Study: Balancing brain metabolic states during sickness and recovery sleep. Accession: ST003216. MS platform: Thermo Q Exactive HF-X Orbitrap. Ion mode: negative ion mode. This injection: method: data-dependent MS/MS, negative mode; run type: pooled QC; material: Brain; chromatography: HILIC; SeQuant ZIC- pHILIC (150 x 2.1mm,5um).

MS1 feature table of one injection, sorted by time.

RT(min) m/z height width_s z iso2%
7.24 118.9267 9.2e5 8 - -
7.26 101.0606 4.9e6 75 - -
7.26 174.9565 1.6e6 6 - -
7.26 120.0696 1.2e6 3 - -
7.26 111.0198 6.2e5 10 - -
7.27 91.0220 5.3e6 27 - -
7.27 87.0450 3.6e6 18 - -
7.27 73.0294 2.2e6 21 - -
7.27 114.9339 1.6e6 9 - -
7.27 287.0519 7.3e5 8 1 -
7.27 152.9957 5.8e5 8 - -
7.27 190.0356 5.3e5 21 - -
7.27 192.9112 4.8e5 34 - -
7.29 93.0345 4.0e6 26 - -
7.29 95.9800 1.0e6 10 - -
7.29 328.0161 6.0e5 31 - -
7.30 143.1076 3.5e6 12 - -
7.30 219.1752 2.8e6 27 - -
7.31 147.0297 2.1e6 10 - -
7.31 174.9565 1.8e6 9 - -
7.33 121.0293 4.5e6 26 - -
7.33 165.0404 8.9e5 28 - -
7.35 115.9206 4.6e5 34 - -
7.36 135.0298 5.3e6 9 - -
7.36 114.0559 4.6e6 8 1 -
7.36 87.0087 1.5e6 26 - -
7.37 135.8946 3.5e6 3 - -
7.37 120.0697 3.4e6 9 - -
7.37 226.9963 2.5e6 3 - -
7.37 132.9001 1.6e6 3 - -
7.37 137.8916 1.1e6 3 - -
7.37 105.9893 1.0e6 25 - -
7.37 208.9856 9.6e5 3 - -
7.37 246.0571 9.5e5 4 - -
7.37 228.9932 8.8e5 3 - -
7.37 196.0647 5.8e5 8 - -
7.37 168.0499 5.7e5 66 - -
7.39 115.0763 5.4e6 9 - -
7.39 138.0195 4.3e6 21 - -
7.39 147.0297 2.6e6 4 - -
7.39 254.0152 2.4e6 22 - -
7.39 139.9843 1.1e6 6 - -
7.39 94.9901 4.7e5 7 - -
7.43 118.9267 7.7e5 7 - -
7.45 85.0294 1.2e6 11 - -
7.46 211.0011 1.9e6 8 1 -
7.46 165.0191 1.4e6 7 1 -
7.46 310.9263 4.7e5 9 - -
7.47 117.9285 3.7e6 12 - -
7.47 96.9696 1.9e6 40 - -
7.49 111.0086 1.9e6 4 - -
7.49 178.9031 5.5e5 74 - -
7.50 121.0293 4.5e6 12 - -
7.50 288.9291 1.6e6 28 - -
7.50 217.8537 6.6e5 27 - -
7.52 143.1075 3.4e6 9 - -
7.52 95.9800 1.0e6 11 - -
7.53 134.8945 4.7e6 4 - -
7.53 147.0297 3.0e6 10 - -
7.53 136.8915 1.6e6 4 - -
7.53 135.8946 5.1e5 4 - -
7.56 197.0218 1.1e6 9 1 -
7.59 115.0763 5.2e6 7 - -
7.59 87.0450 3.7e6 12 - -
7.59 254.0152 2.9e6 4 - -
7.59 282.0842 2.8e6 9 - -
7.59 73.0294 2.3e6 30 - -
7.59 87.0086 2.2e6 14 - -
7.59 167.0208 2.2e6 10 1 -
7.59 166.9935 1.1e6 15 - -
7.61 91.0220 5.2e6 4 - -
7.61 190.0356 7.0e5 20 - -
7.61 185.0123 6.5e5 9 - -
7.62 93.0345 4.1e6 11 - -
7.63 143.1075 3.4e6 6 - -
7.66 91.0220 5.3e6 17 - -
7.66 115.0763 5.1e6 9 - -
7.66 85.0294 1.3e6 11 1 -
7.66 95.9800 9.6e5 4 - -
7.66 130.0225 6.4e5 68 - -
7.68 138.0195 4.0e6 9 - -
7.69 147.0297 4.7e6 10 - -
7.69 254.0152 4.5e6 6 1 3
7.69 121.0293 4.5e6 6 - -
7.69 87.0087 3.2e6 9 - -
7.69 222.0981 3.0e6 10 1 -
7.69 101.0243 1.5e6 16 - -
7.71 344.9681 1.4e6 12 1 -
7.71 236.0046 1.3e6 55 - -
7.71 142.9984 7.7e5 12 - -
7.71 156.9459 6.9e5 43 - -
7.71 341.1715 5.1e5 7 1 -
7.71 160.0977 4.6e5 9 - -
7.72 159.0773 1.2e6 7 - -
7.74 254.0152 4.4e6 27 1 -
7.74 189.0903 6.5e5 9 - -
7.77 143.1076 3.5e6 8 - -
7.77 95.9800 1.0e6 7 - -
7.79 121.0293 4.5e6 9 - -
7.79 138.0195 4.2e6 8 - -
